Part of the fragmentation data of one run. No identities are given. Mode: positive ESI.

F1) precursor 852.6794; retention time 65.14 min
184.0225 100
446.2810 2
534.4442 2
569.3618 2
584.4644 2
586.4662 5
587.3997 2
669.6475 9
678.9025 3
711.7506 8
792.7511 3
793.6761 36
826.8607 2
834.9458 5

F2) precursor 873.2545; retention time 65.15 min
183.9991 32
308.0875 4
329.1996 3
417.4921 3
464.3817 10
492.4269 15
493.5153 5
546.4812 3
565.6101 5
566.7073 3
599.4521 10
617.7199 5
641.2664 3
687.7017 19
724.4622 3
731.5627 11
749.6217 4
751.4354 3
770.8708 3
812.6620 5
813.6974 100
814.6143 33
826.8127 3
829.7932 20
837.9622 7
854.8485 16
855.7853 9
856.7083 7

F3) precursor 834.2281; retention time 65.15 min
184.0626 100
207.0333 13
267.0624 8
283.0532 38
285.1574 38
355.1409 70
356.1298 41
492.5586 65
503.0882 13
505.1454 38
507.2912 18
546.5334 39
547.4686 11
549.6655 26
561.4153 13
607.5316 21
639.4454 17
692.6648 32
747.5681 28
751.9557 40
773.3622 12
774.7635 80
775.8427 10
789.7067 82
790.6714 67
791.6617 30
816.6619 11

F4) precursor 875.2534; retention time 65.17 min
601.6487 5
690.7930 2
733.7372 20
734.7201 11
751.8032 2
815.6610 100
816.6901 39
831.7428 19
832.7793 6
856.9755 3

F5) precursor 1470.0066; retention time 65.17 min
573.4947 12
575.6174 11
593.6721 5
599.6508 4
601.7380 19
721.4258 4
748.8054 5
845.4506 7
846.7207 4
851.5125 40
853.5442 22
869.4639 100
870.4912 4
871.4934 36
874.3368 5
877.4128 25
879.5946 35
880.4154 5
895.4352 55
896.4432 10
897.5280 68
898.5684 7
1189.7889 4
1275.8258 4
1322.5862 8
1390.0048 5
1452.1466 15
1470.0013 6

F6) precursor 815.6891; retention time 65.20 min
184.0226 100
184.9765 13
675.7747 7
757.6445 3
798.7449 24

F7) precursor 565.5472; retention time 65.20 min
95.0842 39
97.0999 27
99.1155 17
109.0996 30
111.1152 14
113.1309 12
123.1151 20
125.1301 4
127.1466 7
137.1304 11
151.1457 4
165.1612 4
169.1925 2
174.7876 2
197.2231 2
221.2228 4
239.2331 36
257.2435 14
281.2921 5
282.2744 14
291.2974 2
297.2740 26
299.3008 9
309.3237 3
310.3055 16
313.2676 2
327.3330 7
565.5468 100

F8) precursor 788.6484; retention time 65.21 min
184.0185 100
184.8954 5
461.3538 2
504.1132 3
505.4182 5
680.2711 3
729.5072 3
770.8594 4

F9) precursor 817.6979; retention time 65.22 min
183.9847 100
184.9841 21
186.0765 6
534.5773 3
548.4207 18
562.4965 3
565.5073 3
579.6115 2
580.5883 3
633.6428 10
677.6906 10
678.5587 2
759.6294 15
800.6823 32
801.7355 3

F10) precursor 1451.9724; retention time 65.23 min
575.5776 67
599.6870 17
601.5659 34
602.6316 38
603.6719 31
604.5701 24
692.6407 17
745.4783 18
748.7621 25
802.7780 20
833.6473 33
848.2621 17
849.6205 29
850.5510 100
851.6130 31
852.5118 43
875.5370 25
876.4453 30
877.5123 77
878.6746 66
880.7611 17
881.5388 17
891.9106 33
1151.1727 23
1259.3779 18
1407.5935 23
1420.3053 18
1435.3542 34

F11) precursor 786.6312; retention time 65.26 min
184.0406 100
184.9475 5
392.3573 28
393.2656 22
457.3876 23
504.6703 11
522.3799 5
528.7328 11
575.5677 29
688.7311 28
726.5991 26
727.7913 47
765.6438 6
768.7180 33
769.4327 9

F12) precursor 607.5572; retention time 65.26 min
95.0843 36
97.0999 18
99.0792 1
99.1157 1
109.0998 26
111.1153 10
123.1152 16
125.1306 3
137.1305 8
151.1458 3
165.1615 2
179.1765 1
193.1919 1
221.2230 1
239.2334 3
249.2543 3
267.2645 10
295.2942 1
495.2573 1
607.5561 100

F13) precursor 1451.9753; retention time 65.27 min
574.6166 14
575.9570 31
576.6666 17
577.6618 18
599.7906 18
602.7155 21
603.5366 22
605.6543 27
832.3702 9
844.7662 11
847.6398 11
848.6500 19
849.5760 39
850.4996 78
851.7008 100
852.4814 13
860.6356 17
875.5930 36
876.6266 68
877.7327 69
878.5651 65
968.8998 11
1111.8562 18
1245.8092 10
1354.4286 13
1393.2579 17
1433.8136 9
1434.4196 15

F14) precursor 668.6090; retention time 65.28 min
95.0840 9
97.0998 7
109.0995 6
131.0821 3
134.8913 3
155.9177 3
191.2065 3
201.7793 3
262.1503 3
266.2796 30
281.8226 3
283.2591 28
284.2906 42
311.2896 100
312.2945 16
313.2950 14
359.1416 3
384.3772 13
632.6226 11
650.6349 95
668.6027 5

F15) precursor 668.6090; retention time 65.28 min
283.2611 5
311.2828 20
312.3565 5
313.3136 11
341.3218 11
367.3434 13
369.3809 2
395.3884 11
632.6843 3
633.6673 39
650.7309 100
651.7364 32

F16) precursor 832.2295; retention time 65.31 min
184.0529 100
185.1324 29
186.1139 8
266.7070 18
340.3185 7
355.1334 30
462.3284 10
463.3813 8
485.5916 7
490.4095 6
491.2527 13
494.6751 7
533.6943 8
543.6899 7
547.5227 12
590.6839 9
593.7395 16
598.5408 8
602.6874 5
605.5903 10
619.5331 27
620.7389 40
675.7841 9
703.3936 6
749.7137 12
750.8676 10
813.7091 14
815.6198 6

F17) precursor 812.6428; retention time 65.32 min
95.0842 5
97.1002 4
109.0997 4
120.9650 3
121.0994 3
123.1151 2
135.1153 3
184.0705 100
207.9951 24
247.2394 2
265.2486 2
339.2844 94
367.3147 7
376.3883 7
390.2733 4
395.3455 4
421.3618 15
423.3774 19
449.3918 10
474.3641 14
605.5431 5
627.5200 3

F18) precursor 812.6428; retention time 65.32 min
183.9988 19
207.9754 15
339.3522 9
364.3300 6
390.3403 12
392.4160 11
420.2946 2
423.5125 3
449.5398 5
473.1031 3
474.3494 100
475.3877 3
500.7502 2
605.7360 12
606.7054 4
631.0042 3
632.8237 11
645.7276 5
650.5157 3
714.6335 11
725.7202 17
746.7550 2
751.4908 4
753.6265 47
755.0660 3
794.7058 25
795.6334 4
812.6357 49

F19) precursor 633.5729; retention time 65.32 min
93.0686 10
95.0842 100
97.0998 49
99.0791 2
107.0840 10
109.0996 62
111.1152 17
113.0941 2
121.0994 20
123.1150 27
125.1309 3
135.1148 19
137.1304 11
149.1302 9
151.1458 3
163.1456 4
264.2644 7
265.2681 5
275.2688 3
293.2791 4
321.3102 4
633.5707 9

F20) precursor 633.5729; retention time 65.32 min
135.0838 1
137.1804 1
149.1364 1
177.0984 1
193.2099 1
211.2103 1
239.2295 3
247.2833 1
264.2791 1
265.2531 3
267.2767 5
275.2736 2
279.3292 1
293.2564 15
303.3299 3
321.2883 16
322.2963 1
331.3718 1
341.3899 1
349.3782 9
369.4096 1
377.3784 8
405.4432 1
541.6326 1
559.6030 4
577.8086 1
615.6801 5
633.5732 100

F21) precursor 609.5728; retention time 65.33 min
239.1302 2
268.2660 2
295.2837 2
313.2227 29
339.2232 3
341.2523 2
354.9558 5
367.2892 19
553.4011 2
591.5918 100
592.6221 3

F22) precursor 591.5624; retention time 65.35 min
93.0687 4
95.0843 33
97.0999 100
99.1154 3
107.0840 5
109.0997 26
111.1152 56
112.0743 4
113.1313 2
121.0993 8
123.1151 14
125.1305 13
135.1148 9
137.1304 6
149.1304 5
151.1463 2
163.1453 2
165.1618 2
239.2323 5
265.2486 3
275.2697 2
293.2797 5
297.2755 3
335.3258 3
351.3192 3
591.5562 26

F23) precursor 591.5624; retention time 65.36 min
135.0816 6
137.1713 7
149.0777 7
151.1142 5
155.1155 11
163.1780 8
169.1599 6
177.0735 5
183.1640 6
191.1709 6
207.2137 5
219.1906 6
225.2164 11
235.2582 8
253.2599 7
263.2919 9
281.1979 37
293.1958 8
309.2675 13
317.2979 40
335.3170 93
336.3069 6
349.3001 9
351.3162 11
363.3638 9
572.6367 9
573.6473 15
591.5566 100

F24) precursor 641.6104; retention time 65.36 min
159.0380 5
161.0494 7
183.0488 11
226.2244 10
238.1392 20
249.1125 18
283.2953 35
285.1115 15
301.2119 18
311.3114 14
331.3588 19
345.2117 25
351.3052 14
355.4275 25
443.5025 17
505.0531 30
510.3127 29
556.6824 22
565.7406 5
594.3907 9
595.5978 10
623.9315 100
624.8961 9
632.8124 25

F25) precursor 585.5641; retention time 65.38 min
175.2062 42
270.2440 48
445.6678 15
493.4352 14
524.7557 10
539.8232 29
550.6832 29
561.2809 32
564.0880 20
567.7787 100
568.6248 46

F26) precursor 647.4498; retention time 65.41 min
347.1735 6
385.2264 11
441.3169 100
442.3326 3
479.3347 2
535.4264 3
591.4581 31

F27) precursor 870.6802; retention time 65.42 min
183.9792 100
373.1785 8
462.3357 14
544.3225 12
545.3353 22
546.3454 30
549.3942 11
561.5401 10
572.5093 9
574.6362 40
587.6112 22
588.5674 30
589.6771 15
598.3020 8
617.5309 23
632.4958 11
633.3172 8
730.3546 13
747.7271 10
776.7098 10
788.7146 35
811.7753 15
814.6099 18
843.4575 21
847.1172 9
852.2355 25
853.1731 28
867.4950 8

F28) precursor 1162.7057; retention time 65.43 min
250.1687 11
403.3448 11
601.4584 25
650.5686 24
714.6632 9
715.8837 18
726.2225 10
768.6033 15
780.9500 18
788.6458 15
865.6981 10
918.2343 13
932.9709 28
954.8423 15
968.4779 10
1006.1593 36
1022.5380 54
1032.9502 17
1068.6569 14
1076.6271 38
1102.1447 18
1103.4248 33
1104.1117 11
1104.9067 19
1119.0305 28
1125.1971 14
1144.1431 10
1145.0906 100

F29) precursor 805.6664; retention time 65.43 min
124.9981 2
184.0706 100
185.0742 32
186.0749 23
187.0785 3
709.3695 2
805.6645 5

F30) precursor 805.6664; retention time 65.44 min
184.0104 100
185.0126 47
186.0582 26
187.1221 4
341.2660 3
506.5432 3
507.5337 2
521.5410 9
523.3320 2
534.5405 3
535.5386 5
539.4996 8
549.5481 5
567.6189 9
579.6102 11
593.5786 7
594.5448 20
664.7605 3
681.7001 7
709.4016 36
762.6647 6
787.8439 9

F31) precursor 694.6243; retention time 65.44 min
95.0843 10
97.1002 9
106.8715 7
109.0997 9
123.1140 5
135.1139 7
184.0703 100
185.0743 24
186.0735 9
282.2722 8
289.9757 6
292.2947 23
293.2795 10
309.2741 13
310.3064 38
311.2880 15
312.3632 5
328.3150 19
339.2853 12
348.4271 4
395.3473 8
463.9394 5
534.7695 5
613.2530 5
614.6343 5
676.6600 7

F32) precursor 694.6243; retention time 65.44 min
183.9700 11
292.3299 9
306.1790 4
310.2909 23
311.2574 23
313.2745 9
314.3576 6
328.2084 8
339.3991 12
340.3742 6
359.2226 3
384.4527 12
395.4192 12
426.4523 6
428.2414 3
438.4700 4
456.3034 3
509.4977 4
557.5191 3
600.5339 4
638.2471 4
650.4416 4
653.3244 5
658.8535 23
659.7909 10
664.1046 4
676.6458 100
677.6705 32

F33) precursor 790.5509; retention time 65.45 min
184.0513 100
184.9176 5
186.0911 13
455.3081 6
461.2698 5
463.2192 26
464.2710 25
477.7687 6
504.7072 10
508.3679 10
514.4020 9
518.6762 11
552.6982 2
561.6242 6
605.7703 19
623.5145 17
645.6720 6
666.6688 36
671.4749 18
673.1907 4
705.6708 7
709.4342 22
716.8357 5
720.2618 31
772.7026 16
773.6851 30
787.6796 8

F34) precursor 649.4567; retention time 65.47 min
347.2490 4
348.2052 6
349.2152 2
385.2982 6
386.2963 11
387.2638 6
441.4254 37
442.3640 100
443.3189 74
536.4266 2
537.5316 2
592.5275 24
593.4732 41

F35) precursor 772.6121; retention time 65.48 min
184.0327 100
209.1848 3
262.2556 3
441.3612 11
489.4343 5
504.3379 2
516.5699 3
524.4061 4
567.2145 6
642.7480 5
712.3113 13
713.4635 14
755.6393 13

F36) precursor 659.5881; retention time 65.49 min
93.0687 6
95.0844 44
97.1000 27
107.0842 8
109.0998 34
111.1154 13
121.0996 23
123.1153 18
125.1308 4
135.1150 21
137.1306 9
149.1304 11
151.1457 4
163.1460 5
203.1765 7
217.1920 5
247.2388 5
264.2649 25
265.2662 15
282.2753 4
292.2957 17
293.2998 10
297.2535 5
303.3002 4
315.2639 21
321.3108 11
389.2996 4
659.5872 100

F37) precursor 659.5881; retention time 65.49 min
247.2253 11
264.2167 27
265.1812 49
292.3058 22
293.2656 22
297.3056 6
301.2408 6
303.3483 16
315.2777 25
321.2661 84
331.3513 6
347.3692 11
349.3116 18
359.3197 6
375.3849 11
377.3342 39
389.3741 9
391.2949 42
395.3392 12
403.4636 16
405.4891 8
567.5871 12
585.5880 36
603.6473 13
628.7395 7
629.7244 8
640.7009 41
641.6674 100

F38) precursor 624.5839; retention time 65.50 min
162.0776 28
201.0644 54
255.3212 49
358.3335 27
469.2629 38
496.2631 59
513.5128 35
519.9533 27
568.3707 74
612.0564 52
617.3144 100

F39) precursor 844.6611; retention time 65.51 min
184.0308 100
264.2601 3
281.9405 4
327.3070 3
488.5684 2
502.6040 10
507.2632 3
524.6245 5
574.6406 7
575.4309 3
605.5439 2
611.3424 6
616.7745 3
625.3309 5
649.5153 3
661.4596 5
722.3748 3
729.4519 3
730.8419 3
741.5402 4
783.0468 2
784.6938 5
785.7117 16
788.3719 7
816.6454 19
817.6302 4
826.8109 18
828.4265 5

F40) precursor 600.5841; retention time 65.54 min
135.1570 8
137.0220 34
154.1353 17
161.2057 10
163.0909 14
211.1211 13
237.9433 31
263.2288 61
265.1825 34
277.2251 27
319.3513 33
339.3304 20
509.4954 28
544.3043 37
582.3836 30
583.6133 18
594.7794 100

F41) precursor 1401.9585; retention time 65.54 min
119.8863 4
127.9542 5
164.8414 4
184.0702 6
221.9130 5
258.7284 4
260.1873 4
310.9850 5
317.0883 5
358.3349 5
363.2515 6
437.5072 5
441.2764 5
455.1787 6
577.5764 5
691.4305 5
739.4833 6
754.3496 24
755.3447 100
888.6438 5
934.6736 6
1032.3011 6
1107.1771 4
1218.0652 5
1263.9224 17
1269.1038 7
1297.7664 15
1304.2961 5

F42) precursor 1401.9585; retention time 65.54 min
575.6571 3
753.4237 11
754.4918 27
755.3994 100
756.4446 2
1383.9283 5

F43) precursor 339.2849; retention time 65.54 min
93.0687 9
95.0844 32
97.0635 4
97.1000 23
99.0793 1
107.0842 11
109.0998 20
111.0790 5
111.1154 8
113.0948 1
121.0995 25
123.1151 7
125.0944 4
125.1311 1
135.1149 22
137.1305 2
139.1098 4
149.1303 11
151.1459 3
153.1253 3
163.1459 4
165.1616 2
167.1402 1
177.1610 2
191.1769 2
247.2388 5
265.2491 6
339.2845 100

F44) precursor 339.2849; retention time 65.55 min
81.0466 9
95.0661 13
97.1185 11
107.1252 5
109.1413 15
111.1093 9
121.0906 20
123.1544 10
135.0484 20
137.0401 9
139.0965 7
149.0106 15
151.1317 8
153.1243 4
163.0775 11
165.1744 6
173.1092 5
177.1678 6
181.1398 4
191.1634 6
205.1943 4
241.1440 4
247.1906 59
263.2653 4
265.2490 100
283.2677 5
303.2182 5
321.2729 15

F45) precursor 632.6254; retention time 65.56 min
252.2650 12
264.2646 100
282.2749 21
368.3832 3
614.6142 3

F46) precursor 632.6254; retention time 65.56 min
252.2236 2
264.2474 76
282.2300 8
368.4053 7
602.6501 16
614.6780 100
632.6219 25

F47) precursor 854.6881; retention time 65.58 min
183.9896 100
184.9186 5
307.3351 2
590.6659 3
646.5387 9
647.6008 5
671.6104 4
713.7009 4
727.6825 2
767.2773 3
795.7507 11
798.7540 3
824.5385 2
835.9471 3
838.0637 2
854.6996 29

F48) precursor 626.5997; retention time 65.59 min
132.9598 10
204.1241 11
269.1747 20
283.2690 11
339.4106 9
340.3330 12
345.2546 10
356.1126 9
367.3084 9
370.2543 9
375.3438 10
389.4070 11
399.4038 17
459.0027 11
495.5047 10
499.5308 10
505.6602 10
510.4205 13
526.1469 13
531.4873 10
549.4655 19
576.4761 25
582.6400 18
584.5507 15
591.5825 12
608.4771 73
609.5909 100
617.4775 12

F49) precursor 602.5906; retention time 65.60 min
93.0683 5
95.0843 29
96.0877 4
97.0998 10
107.0839 4
109.0996 17
110.1034 5
111.1154 4
121.0995 9
122.1034 3
123.1151 11
135.1149 12
136.1180 3
137.1308 4
147.1145 3
149.1301 6
151.1458 3
161.1303 3
163.1463 5
167.1404 2
245.2223 2
247.2360 4
248.2396 2
252.2647 100
263.2328 9
264.2364 8
265.2488 12
266.2518 9

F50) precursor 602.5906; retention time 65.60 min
135.0531 3
150.1521 3
151.1145 4
163.0862 3
164.1390 3
177.2198 4
210.1756 2
221.1885 4
233.1836 4
247.1489 4
252.2501 100
253.0325 4
265.2545 29
266.2836 13
319.3089 12
320.2579 10
321.3209 11
335.2672 2
368.3486 10
503.4516 3
528.5978 8
529.6454 7
546.4780 2
553.6265 2
584.5892 8
585.6315 6

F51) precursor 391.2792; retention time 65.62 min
191.0745 2
203.0670 4
251.2295 2
261.2318 7
279.1879 4
293.3490 13
294.3229 100
317.3706 10

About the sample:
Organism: Homo sapiens
Instrument: LTQ Orbitrap Velos
Time: 12 h
Method: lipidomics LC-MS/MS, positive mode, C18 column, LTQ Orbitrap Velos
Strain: Calu-3
Material: cultured lung cells, lipid extract
Treatment: mock infection
Extract: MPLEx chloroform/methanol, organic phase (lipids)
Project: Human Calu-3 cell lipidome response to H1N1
